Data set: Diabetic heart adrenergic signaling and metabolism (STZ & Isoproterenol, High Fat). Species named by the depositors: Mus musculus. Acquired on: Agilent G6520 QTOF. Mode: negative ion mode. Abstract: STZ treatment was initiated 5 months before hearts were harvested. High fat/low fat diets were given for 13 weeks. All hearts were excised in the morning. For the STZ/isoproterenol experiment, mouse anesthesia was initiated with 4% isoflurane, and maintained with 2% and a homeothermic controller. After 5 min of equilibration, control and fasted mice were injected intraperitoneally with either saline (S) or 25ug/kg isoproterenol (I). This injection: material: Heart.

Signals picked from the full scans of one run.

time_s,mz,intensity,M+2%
1823,318.866,7.5e2,-
1824,330.957,1.1e3,-
1824,325.165,1.1e3,-
1824,280.968,1.0e3,-
1824,361.170,8.0e2,-
1825,234.983,8.1e2,-
1826,445.197,8.3e2,-
1826,440.849,7.0e2,-
1828,261.108,7.0e2,-
1829,209.054,8.9e2,-
1829,828.950,7.6e2,-
1829,234.980,7.4e2,-
1830,337.877,8.4e2,-
1830,447.243,8.3e2,-
1831,407.134,8.2e2,-
1831,338.876,7.9e2,-
1832,261.042,8.6e2,-
1832,302.911,8.2e2,-
1833,253.005,9.6e2,-
1833,276.917,8.1e2,-
1833,600.212,7.6e2,-
1834,310.883,9.3e2,-
1834,489.254,8.5e2,-
1835,290.047,8.7e2,-
1835,449.267,8.4e2,-
1835,332.898,7.5e2,-
1835,195.018,7.2e2,-
1836,519.087,1.1e3,-
1836,269.231,8.6e2,-
1837,176.888,1.2e3,-
1837,120.027,9.9e2,-
1837,422.206,8.6e2,-
1839,136.880,1.0e3,-
1840,517.256,8.0e2,-
1841,339.015,1.0e3,-
1842,466.112,7.2e2,-
1843,392.271,1.4e3,-
1843,561.294,1.0e3,-
1843,318.133,8.4e2,-
1843,265.013,7.4e2,-
1844,337.879,8.3e2,-
1844,422.211,8.2e2,-
1845,138.930,8.5e2,-
1846,291.079,8.9e2,-
1846,234.985,8.0e2,-
1846,313.894,7.1e2,-
1847,290.049,9.1e2,-
1847,338.879,8.0e2,-
1850,202.041,9.5e2,-
1851,316.865,1.1e3,-
1851,339.017,1.0e3,-
1851,461.258,9.0e2,-
1851,603.932,8.9e2,-
1852,501.250,7.6e2,-
1852,311.894,7.3e2,-
1853,209.921,9.4e2,-
1855,136.879,9.0e2,-
1856,310.885,1.1e3,-
1857,212.069,1.1e3,-
1857,380.955,1.1e3,-
1857,269.232,9.3e2,-
1857,828.955,7.9e2,-
1858,265.012,7.9e2,-
1859,487.259,9.5e2,-
1860,517.253,8.1e2,-
1861,447.251,8.4e2,-
1862,287.894,1.0e3,-
1862,433.272,1.0e3,-
1862,337.881,9.1e2,-
1863,358.864,7.2e2,-
1864,501.242,7.4e2,-
1866,519.089,1.1e3,-
1866,339.014,7.6e2,-
1867,1159.945,1.2e3,-
1867,938.955,1.0e3,-
1867,636.182,8.7e2,-
1867,480.948,7.0e2,-
1868,314.887,1.0e3,-
1869,422.207,1.0e3,-
1869,407.248,7.5e2,-
1870,392.273,1.4e3,-
1870,432.242,7.6e2,-
1870,230.971,1.0e3,-
1873,318.865,9.2e2,-
1873,515.257,8.3e2,-
1874,241.202,1.0e3,-
1874,248.037,7.2e2,-
1875,318.131,9.9e2,-
1876,314.889,1.1e3,-
1876,156.935,1.1e3,-
1877,134.961,8.4e2,-
1878,136.881,1.1e3,-
1878,290.044,1.1e3,-
1878,335.884,1.0e3,-
1878,433.271,9.4e2,-
1879,265.134,1.1e3,-
1879,364.869,8.5e2,-
1880,287.896,1.1e3,-
1880,327.013,9.2e2,-
1880,407.254,9.0e2,-
1881,261.042,7.6e2,-
1882,600.209,8.5e2,-
1882,466.106,8.0e2,-
1882,407.249,7.5e2,-
1882,276.916,7.3e2,-
1882,293.159,7.1e2,-
1882,448.241,7.1e2,-
1883,176.888,1.3e3,-
1883,265.010,1.0e3,-
1883,339.014,9.2e2,-
1884,290.049,7.3e2,-
1885,389.288,1.3e3,-
1885,202.043,7.5e2,-
1886,330.902,1.3e3,-
1886,392.269,1.2e3,-
1888,253.005,8.7e2,-
1888,180.979,7.2e2,-
1889,193.042,1.3e3,-
1889,444.112,8.1e2,-
1889,141.004,7.2e2,-
1890,447.242,8.6e2,-
1890,407.134,8.6e2,-
1890,273.867,7.5e2,-
1891,176.885,1.4e3,-
1891,193.045,1.1e3,-
1891,432.240,7.9e2,-
1892,212.066,8.6e2,-
1892,136.877,7.5e2,-
1892,422.202,7.4e2,-
1892,339.018,7.3e2,-
1893,345.067,1.1e3,-
1893,230.903,1.1e3,-
1893,314.892,8.8e2,-
1893,212.070,7.6e2,-
1894,603.932,7.6e2,-
1896,487.255,1.0e3,-
1896,130.986,8.7e2,-
1896,334.125,8.2e2,-
1896,318.866,7.8e2,-
1896,311.890,7.2e2,-
1896,176.970,7.2e2,-
1897,461.254,8.9e2,-
1899,265.009,9.3e2,-
1899,338.876,7.5e2,-
1899,171.125,7.0e2,-
1900,265.132,1.3e3,-
1900,356.974,7.6e2,-
1901,422.208,8.6e2,-
1903,280.971,9.4e2,-
1903,192.058,8.0e2,-
1904,209.054,1.2e3,-
1904,335.885,7.4e2,-
1906,176.888,1.4e3,-
1906,327.007,1.3e3,-
1906,380.955,1.0e3,-
1906,600.207,7.8e2,-
1907,257.911,1.4e3,-
1907,433.269,9.1e2,-
1907,274.861,7.5e2,-
1908,192.057,9.3e2,-
1908,325.165,8.0e2,-
1909,938.955,9.8e2,-
1910,519.084,1.1e3,-
1910,209.921,8.8e2,-
1912,156.938,1.1e3,-
1914,310.884,9.2e2,-
1914,230.900,7.0e2,-
1916,212.068,1.0e3,-
1917,327.014,1.1e3,-
1917,600.212,7.5e2,-
1918,120.026,9.3e2,-
1918,195.020,7.9e2,-
1921,174.945,1.4e3,-
1921,274.036,1.3e3,-
1921,380.883,7.4e2,-
1922,193.042,1.0e3,-
1922,234.985,9.3e2,-
1922,445.200,7.1e2,-
1923,327.010,1.1e3,-
1923,274.865,1.0e3,-
1923,156.939,7.8e2,-
1923,318.132,7.8e2,-
1924,330.902,1.1e3,-
1925,392.269,1.3e3,-
1925,230.971,1.0e3,-
1925,1023.316,7.5e2,-
1925,515.257,7.3e2,-
1925,487.253,7.0e2,-
1927,407.139,8.4e2,-
1928,292.875,1.3e3,-
1928,345.071,1.3e3,-
1929,327.006,1.4e3,-
1929,227.188,9.1e2,-
1930,234.981,9.1e2,-
1930,290.045,9.0e2,-
1931,422.207,1.0e3,-
1931,253.004,8.0e2,-
1932,407.254,7.4e2,-
1934,396.843,9.4e2,-
1934,273.866,8.7e2,-
1934,227.186,8.2e2,-
1934,180.979,7.5e2,-
1934,334.126,7.2e2,-
1935,234.986,9.9e2,-
1936,330.956,9.2e2,-
1936,318.863,7.5e2,-
1937,337.878,7.2e2,-
1938,132.859,1.3e3,-
1938,637.180,1.2e3,-
1938,422.214,9.6e2,-
1938,339.013,8.3e2,-
1938,501.240,7.4e2,-
1939,202.041,1.3e3,-
1939,380.955,1.1e3,-
1939,316.863,1.0e3,-
1941,141.005,9.6e2,-
1942,487.248,7.8e2,-
1943,259.906,1.2e3,-
1944,260.905,8.4e2,-
1944,311.893,7.6e2,-
1944,326.014,7.2e2,-
1945,327.010,1.3e3,-
1946,519.085,9.3e2,-
1947,984.956,9.5e2,-
1948,287.895,1.1e3,-
1948,291.085,8.1e2,-
1948,290.045,7.2e2,-
1949,356.977,9.1e2,-
1950,209.055,1.0e3,-
1951,339.017,9.5e2,-
1951,234.982,8.6e2,-
1952,407.138,9.0e2,-
1952,156.937,8.6e2,-
1952,265.010,8.1e2,-
1952,241.203,7.9e2,-
1954,318.129,7.8e2,-
1954,195.799,7.6e2,-
1955,248.033,8.4e2,-
1955,272.086,7.8e2,-
1956,1121.977,1.0e3,-
1956,487.257,9.9e2,-
1956,600.207,8.8e2,-
1957,276.915,8.7e2,-
1958,227.188,8.8e2,-
1958,337.883,7.9e2,-
1958,501.238,7.1e2,-
1958,447.243,7.1e2,-
1959,636.183,1.1e3,-
1959,269.231,7.1e2,-
1960,407.252,8.1e2,-
1962,314.889,1.2e3,-
1962,389.285,1.1e3,-
1963,120.027,9.1e2,-
1964,265.008,7.5e2,-
1966,197.795,9.8e2,-
1968,327.013,1.3e3,-
1968,209.921,7.9e2,-
1968,433.272,7.1e2,-
1970,965.960,8.0e2,-
1971,984.964,7.6e2,-
1971,432.242,7.2e2,-
1973,230.971,8.7e2,-
1974,156.937,8.2e2,-
1976,193.044,1.1e3,-
1976,334.130,7.0e2,-
1977,330.957,9.7e2,-
1977,253.006,7.9e2,-
1977,501.248,7.8e2,-
1977,138.931,7.8e2,-
1978,230.903,9.3e2,-
1978,600.210,9.1e2,-
1978,339.015,8.9e2,-
1978,290.043,7.2e2,-
1980,212.068,9.7e2,-
1980,230.974,9.3e2,-
1980,380.959,7.2e2,-
1981,234.984,8.9e2,-
1981,265.011,7.8e2,-
1981,261.111,7.6e2,-
1982,280.969,8.5e2,-
1983,193.042,1.0e3,-
1983,487.260,7.7e2,-
1984,327.010,1.3e3,-
1984,284.253,1.3e3,-
1984,256.221,1.1e3,-
1984,259.907,1.0e3,-
1984,219.832,7.1e2,-
1985,257.912,1.2e3,-
1985,176.891,1.2e3,-
1986,433.270,7.9e2,-
1986,286.088,7.2e2,-
1987,287.896,8.8e2,-
1987,180.977,7.1e2,-
1989,345.071,1.2e3,-
1989,176.970,7.7e2,-
1991,318.132,8.9e2,-
1992,407.137,9.4e2,-
1992,364.873,7.8e2,-
1992,98.944,7.6e2,-
1993,330.903,1.2e3,-
1993,380.955,1.0e3,-
1994,396.841,8.3e2,-
1994,600.205,8.0e2,-
1994,466.111,7.3e2,-
1995,329.270,1.2e3,-
1996,430.955,8.8e2,-
1998,444.111,1.0e3,-
1998,316.866,8.5e2,-
1998,234.985,8.4e2,-
1998,265.135,8.2e2,-
1999,197.798,7.2e2,-
2000,389.288,1.2e3,-
2000,329.075,7.2e2,-
2001,290.046,7.9e2,-
2001,310.886,7.2e2,-
2003,600.214,7.9e2,-
2003,487.257,7.9e2,-
2003,380.959,7.0e2,-
2004,255.809,8.2e2,-
2006,227.188,1.1e3,-
2006,265.009,9.0e2,-
2006,461.251,7.2e2,-
2006,220.051,7.0e2,-
2006,430.949,7.0e2,-
2007,234.981,8.1e2,-
2007,134.964,7.8e2,-
2009,193.040,1.1e3,-
2009,174.945,1.1e3,-
2010,389.282,9.3e2,-
2010,600.208,8.1e2,-
2011,380.953,8.9e2,-
2013,262.991,1.3e3,-
2013,193.044,1.1e3,-
2014,339.016,9.5e2,-
2014,120.028,8.2e2,-
2014,487.259,7.6e2,-
2015,290.044,8.5e2,-
2015,332.897,7.2e2,-
2016,261.040,9.3e2,-
2017,361.168,7.8e2,-
2017,432.238,7.0e2,-
2018,345.072,1.2e3,-
2018,265.132,1.1e3,-
2019,180.980,8.8e2,-
2019,230.973,8.7e2,-
2019,316.863,8.0e2,-
2020,280.966,9.1e2,-
2020,380.958,7.2e2,-
2021,141.005,9.5e2,-
2021,600.205,8.2e2,-
2022,314.887,9.5e2,-
2022,274.866,8.3e2,-
2022,501.243,7.9e2,-
2023,155.937,9.9e2,-
2024,422.208,9.9e2,-
2025,430.957,8.8e2,-
2025,209.052,8.6e2,-
2026,280.971,9.6e2,-
2028,291.082,8.2e2,-
2030,230.969,9.3e2,-
2030,487.256,7.3e2,-
2031,132.859,1.2e3,-
2031,330.955,1.0e3,-
2035,261.043,7.2e2,-
2036,234.985,9.5e2,-
2036,265.013,7.5e2,-
2037,274.039,1.0e3,-
2037,130.984,7.2e2,-
2038,193.044,1.1e3,-
2038,326.010,7.6e2,-
2040,329.267,1.1e3,-
2041,327.012,1.4e3,-
2041,174.941,9.6e2,-
2041,209.057,8.3e2,-
2041,445.201,7.2e2,-
2042,193.041,1.1e3,-
2042,195.798,8.2e2,-
2043,339.015,9.1e2,-
2043,155.936,7.7e2,-
2044,174.945,1.0e3,-
2045,260.902,8.0e2,-
2046,291.084,9.6e2,-
2047,230.903,9.6e2,-
2047,347.070,7.6e2,-
2047,329.078,7.0e2,-
2048,230.970,9.5e2,-
2048,287.895,8.6e2,-
2048,314.885,7.7e2,-
2049,195.019,7.3e2,-
2050,407.134,1.1e3,-
2050,248.034,7.2e2,-
2051,272.088,8.3e2,-
2051,253.003,8.2e2,-
2053,120.028,8.4e2,-
2053,326.014,7.2e2,-
2055,176.972,1.1e3,-
2055,234.987,8.0e2,-
2056,292.878,9.1e2,-
2056,180.978,7.7e2,-
2056,156.939,7.5e2,-
